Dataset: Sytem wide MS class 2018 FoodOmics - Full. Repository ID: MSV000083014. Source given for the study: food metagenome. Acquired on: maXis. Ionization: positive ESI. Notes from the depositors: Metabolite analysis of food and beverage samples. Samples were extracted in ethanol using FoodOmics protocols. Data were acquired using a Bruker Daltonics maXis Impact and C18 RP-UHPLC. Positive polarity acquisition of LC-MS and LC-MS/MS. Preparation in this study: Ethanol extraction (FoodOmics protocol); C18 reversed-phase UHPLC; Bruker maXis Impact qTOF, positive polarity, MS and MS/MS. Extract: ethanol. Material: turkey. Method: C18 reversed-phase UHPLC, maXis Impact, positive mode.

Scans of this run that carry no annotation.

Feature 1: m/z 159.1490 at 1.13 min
91.055:4 103.054:3 115.053:17 117.068:18 127.053:3 142.064:4 143.072:40 144.080:100 145.084:6 155.060:8

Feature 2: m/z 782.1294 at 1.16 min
143.072:1 144.080:100 145.083:13 159.150:1 161.107:21 162.110:3 622.029:20 623.030:4

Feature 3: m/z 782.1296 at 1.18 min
143.072:2 144.080:100 145.083:13 159.149:4 161.107:17 162.110:2 622.029:21 623.033:3

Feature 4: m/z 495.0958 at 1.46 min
191.002:8 209.013:21 227.023:51 228.026:8 245.033:93 246.035:7 263.046:11 343.047:24 361.059:100 362.064:27

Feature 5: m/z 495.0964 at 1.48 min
191.001:9 209.012:26 227.022:36 228.025:6 245.032:81 246.035:7 263.044:13 343.050:14 361.060:100 362.066:20

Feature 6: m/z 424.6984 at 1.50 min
103.053:6 120.080:100 121.083:10 173.055:6 175.118:9 191.117:10 255.144:19 272.173:7 288.084:8 343.209:17

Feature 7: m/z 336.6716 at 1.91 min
91.054:24 119.049:27 124.087:77 136.075:100 137.079:8 170.092:93 183.148:13 263.112:10 281.123:18 299.135:24

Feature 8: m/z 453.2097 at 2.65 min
120.080:100 121.084:15 175.119:14 177.102:75 178.105:10 205.096:23 255.145:30 288.082:12 343.208:29 359.121:11

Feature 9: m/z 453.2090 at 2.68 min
120.080:100 121.082:7 175.119:17 177.102:69 178.104:14 205.097:15 255.145:33 272.172:8 288.080:11 343.209:23

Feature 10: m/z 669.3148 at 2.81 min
127.087:20 129.101:19 136.076:9 155.081:18 203.102:100 204.105:8 242.112:16 260.124:29 471.293:9 669.314:10

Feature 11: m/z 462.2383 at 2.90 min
104.053:75 129.102:100 157.097:57 158.098:29 175.108:30 203.120:100 231.115:25 243.114:14 288.137:45 306.148:12

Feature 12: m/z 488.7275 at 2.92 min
120.080:100 121.084:10 175.119:12 177.102:12 255.145:29 272.171:7 276.134:10 288.081:9 343.208:25 458.236:13

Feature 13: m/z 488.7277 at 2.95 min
120.080:100 121.084:10 175.118:10 177.102:14 255.145:29 272.171:9 276.135:8 288.082:9 343.208:21 458.235:12

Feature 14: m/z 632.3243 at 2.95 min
159.113:17 186.123:83 187.107:26 214.118:80 233.112:28 283.140:100 286.175:13 301.150:33 382.208:59 400.218:24

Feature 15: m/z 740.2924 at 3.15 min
120.080:88 216.097:32 244.091:83 249.123:70 277.119:77 373.135:32 391.161:58 520.203:100 558.219:27 575.245:25

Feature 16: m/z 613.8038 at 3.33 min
86.096:32 110.071:21 185.091:11 185.165:100 186.167:12 213.159:55 239.113:21 270.119:44 371.168:31 527.257:12

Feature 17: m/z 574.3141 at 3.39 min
86.096:11 148.060:11 187.144:100 188.147:7 215.139:92 216.142:8 249.108:39 328.223:15 344.181:10 362.192:12

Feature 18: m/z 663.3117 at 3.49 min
145.061:16 155.080:13 175.119:26 202.082:22 285.120:13 368.156:19 386.167:20 531.288:13 628.341:100 629.343:42

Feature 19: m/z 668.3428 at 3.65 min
143.117:50 148.060:52 171.112:34 249.107:100 337.150:31 346.156:31 465.210:30 493.204:43 583.290:47 583.792:33

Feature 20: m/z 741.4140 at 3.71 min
212.103:76 324.118:37 326.171:25 341.145:92 423.190:22 440.213:100 441.218:27 539.281:72 540.285:23 741.417:28

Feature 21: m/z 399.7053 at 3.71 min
103.054:10 120.080:100 121.083:8 129.102:7 130.085:8 147.112:10 217.083:17 245.076:11 249.124:5 260.197:5

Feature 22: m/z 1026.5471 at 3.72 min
311.169:5 413.201:6 445.203:5 509.265:4 695.385:5 725.395:5 729.386:8 794.439:8 893.492:7 1026.544:100

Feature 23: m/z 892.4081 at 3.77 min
229.092:100 261.089:42 328.161:64 344.146:30 489.200:17 604.228:48 628.340:40 717.312:25 788.349:21 892.405:23

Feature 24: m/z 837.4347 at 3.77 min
186.123:100 199.143:17 214.118:71 345.161:23 573.286:21 628.340:62 629.345:21 672.356:18 791.403:22 837.434:20

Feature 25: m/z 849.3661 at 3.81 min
216.097:31 229.118:14 244.092:100 245.082:11 343.161:58 344.148:28 472.203:22 587.231:39 700.315:24 849.366:22

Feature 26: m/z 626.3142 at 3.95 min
86.097:47 136.075:28 182.080:34 201.123:51 229.118:59 297.110:18 312.129:13 342.204:14 623.032:100 624.032:27

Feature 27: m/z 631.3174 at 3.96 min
86.096:43 120.080:100 129.102:21 147.113:21 218.148:23 233.164:79 259.091:24 261.159:40 406.160:21 628.340:26

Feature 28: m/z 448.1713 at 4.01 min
86.097:11 120.080:12 137.023:85 138.026:10 173.126:9 194.081:100 195.085:13 201.125:9 210.076:24 211.109:21

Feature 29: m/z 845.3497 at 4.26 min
168.060:26 293.108:20 328.147:21 498.255:23 546.323:19 606.310:26 636.278:20 801.359:100 802.367:42 845.349:25

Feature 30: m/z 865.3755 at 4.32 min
328.152:10 330.110:29 413.148:22 431.158:35 526.234:26 544.245:28 545.245:15 709.322:100 710.326:49 711.329:12

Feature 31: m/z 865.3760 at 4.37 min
330.111:16 413.150:25 431.158:45 516.246:19 526.234:41 544.243:52 570.187:18 709.321:100 710.327:41 711.321:13

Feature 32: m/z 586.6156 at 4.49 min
86.097:60 110.071:25 129.102:28 130.064:22 143.118:100 156.077:87 159.091:86 171.113:21 216.098:22 342.156:31

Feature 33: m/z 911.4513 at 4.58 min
281.112:30 334.139:41 361.220:39 405.176:61 490.267:32 518.262:100 519.265:25 603.353:25 631.343:40 911.451:80

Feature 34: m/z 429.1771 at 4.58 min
108.046:5 136.039:100 137.038:12 193.093:7 210.124:6 233.089:7 294.146:7 429.177:12

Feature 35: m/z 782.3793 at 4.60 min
86.096:43 129.101:55 159.092:34 188.069:38 199.180:100 205.097:36 216.098:23 227.175:65 240.135:20 318.179:19

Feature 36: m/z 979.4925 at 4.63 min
262.118:84 286.139:22 319.140:100 404.229:23 432.224:87 531.293:36 548.273:22 660.333:21 830.443:28 979.491:78

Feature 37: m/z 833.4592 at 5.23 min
327.204:12 343.144:77 344.145:15 414.217:33 415.223:12 442.211:100 443.216:18 555.294:52 556.297:18 668.380:17

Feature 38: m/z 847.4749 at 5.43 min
215.120:13 357.159:70 358.165:10 428.231:26 429.237:11 456.228:100 457.234:21 569.314:54 570.312:20 682.402:17

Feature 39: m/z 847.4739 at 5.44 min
186.122:15 215.121:27 357.159:70 358.164:16 428.233:38 456.226:100 457.232:27 569.312:44 570.322:17 682.396:21

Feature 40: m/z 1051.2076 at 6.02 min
136.075:56 491.257:55 578.292:83 649.324:83 812.390:100 813.398:42 925.480:48 982.471:65 1012.508:92 1013.510:48

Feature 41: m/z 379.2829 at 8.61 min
121.066:22 122.065:4 379.282:100

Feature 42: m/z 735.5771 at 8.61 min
184.073:100 185.076:5 375.226:14 376.232:12 377.230:3 378.302:6 379.282:44 380.287:8 438.299:7 735.578:3

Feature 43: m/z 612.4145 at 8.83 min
186.127:2 301.211:4 612.414:100

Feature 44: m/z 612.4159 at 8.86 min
301.210:8 447.291:3 612.417:100

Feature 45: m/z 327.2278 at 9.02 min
97.103:5 111.080:5 121.108:8 135.114:11 136.120:6 284.302:8 327.228:100

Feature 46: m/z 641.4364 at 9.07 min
641.437:100

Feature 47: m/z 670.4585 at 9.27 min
670.459:100

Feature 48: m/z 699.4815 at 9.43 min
339.292:5 699.479:100

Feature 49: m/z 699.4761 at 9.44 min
226.952:4 699.479:100

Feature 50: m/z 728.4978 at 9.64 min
184.071:7 339.291:20 340.295:4 392.301:5 728.500:100

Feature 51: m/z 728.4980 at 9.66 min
184.073:15 339.290:15 728.500:100

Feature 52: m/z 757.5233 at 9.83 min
146.984:6 184.073:100 185.078:6 337.272:5 365.301:5 757.521:59

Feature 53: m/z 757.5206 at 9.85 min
86.097:4 146.981:5 184.073:100 185.079:4 337.275:3 757.521:58

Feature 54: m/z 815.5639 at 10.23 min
146.985:4 184.073:100 185.075:4 207.998:13 605.540:4 759.525:7 812.620:6 813.553:4 813.621:6 815.563:37

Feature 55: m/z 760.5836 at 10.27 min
146.984:6 158.965:5 184.073:100 185.079:11 216.926:6 226.951:8 284.813:6 707.500:11 760.581:8

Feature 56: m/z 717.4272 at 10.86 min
151.112:10 184.072:6 216.923:9 226.953:5 441.218:17 497.280:100 498.285:37 499.286:8 715.482:6 717.425:24

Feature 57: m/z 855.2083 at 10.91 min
158.964:3 285.011:3 299.064:4 355.070:11 357.070:4 359.028:3 360.026:4 371.100:3 852.719:3 855.211:100

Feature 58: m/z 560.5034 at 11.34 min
559.412:2 559.516:11 560.503:100

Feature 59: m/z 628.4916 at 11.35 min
158.964:5 226.951:4 560.501:100 561.508:46 562.508:12 626.402:5

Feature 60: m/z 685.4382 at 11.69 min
685.438:100

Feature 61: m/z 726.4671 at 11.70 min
685.438:100 686.440:48 687.445:10 688.450:1 703.448:1

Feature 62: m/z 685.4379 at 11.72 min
685.438:100

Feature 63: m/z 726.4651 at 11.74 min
685.438:100 686.441:51 687.444:10 688.446:1

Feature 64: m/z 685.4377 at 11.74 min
685.438:100

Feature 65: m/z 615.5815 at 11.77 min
158.963:3 615.582:100

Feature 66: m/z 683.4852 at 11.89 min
615.498:100 616.498:54 617.506:14

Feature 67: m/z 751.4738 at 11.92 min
90.977:3 615.499:100 616.502:38 617.504:11

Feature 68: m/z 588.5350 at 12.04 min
587.554:46 588.535:100

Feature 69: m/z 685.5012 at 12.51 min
90.977:5 617.512:100 618.516:42 619.517:9

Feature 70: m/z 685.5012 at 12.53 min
90.976:6 301.208:2 617.511:100 618.515:42 619.523:9

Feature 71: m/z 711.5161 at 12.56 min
643.530:100 644.531:44 645.538:10

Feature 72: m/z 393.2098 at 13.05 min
90.976:10 158.968:5 226.951:6 391.193:4 393.209:100
